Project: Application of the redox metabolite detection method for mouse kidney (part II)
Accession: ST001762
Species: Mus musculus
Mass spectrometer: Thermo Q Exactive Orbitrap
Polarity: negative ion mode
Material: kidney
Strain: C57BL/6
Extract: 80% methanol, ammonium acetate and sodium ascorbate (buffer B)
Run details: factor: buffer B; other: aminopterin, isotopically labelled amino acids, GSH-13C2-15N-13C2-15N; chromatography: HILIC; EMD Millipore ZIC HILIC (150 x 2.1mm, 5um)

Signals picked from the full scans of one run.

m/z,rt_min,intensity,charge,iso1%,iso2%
347.086,9.79,2.7e5,-,-,-
279.029,9.79,7.4e4,-,-,-
224.023,9.79,5.7e5,1,16,-
612.173,9.79,3.4e5,-,-,-
133.027,9.79,3.3e5,-,-,-
215.046,9.79,2.4e5,-,-,-
294.051,9.79,7.3e4,-,-,-
240.045,9.79,7.0e4,-,-,-
115.040,9.82,4.8e5,-,-,-
369.069,9.82,4.2e5,-,-,-
283.105,9.82,1.4e5,1,5,-
479.129,9.82,1.2e5,-,-,-
248.518,9.82,8.3e4,-,-,-
318.060,9.84,2.9e5,1,16,-
299.113,9.84,1.8e5,-,-,-
287.050,9.84,5.6e5,-,-,-
137.041,9.84,4.3e5,-,-,-
250.093,9.84,3.1e5,1,18,-
154.028,9.84,2.7e5,-,-,-
168.043,9.84,2.2e5,-,-,-
280.036,9.84,2.2e5,-,-,-
95.962,9.84,2.1e5,-,-,-
112.040,9.84,1.9e5,-,-,-
427.126,9.84,1.3e5,-,-,-
530.152,9.84,1.3e5,-,-,-
200.069,9.84,1.1e5,-,-,-
304.115,9.84,1.0e5,-,-,-
123.993,9.84,9.5e4,-,-,-
271.066,9.84,8.6e4,-,-,-
122.025,9.84,8.2e4,-,-,-
301.053,9.84,7.8e4,-,-,-
239.140,9.84,7.4e4,-,-,-
498.043,9.84,7.4e4,-,-,-
429.127,9.84,7.1e4,-,-,-
251.079,9.86,1.7e5,-,-,-
160.062,9.87,6.8e5,-,-,-
205.961,9.87,6.6e5,-,-,-
315.096,9.87,6.5e5,1,13,-
152.012,9.87,4.6e5,-,-,-
278.529,9.87,3.5e5,2,25,-
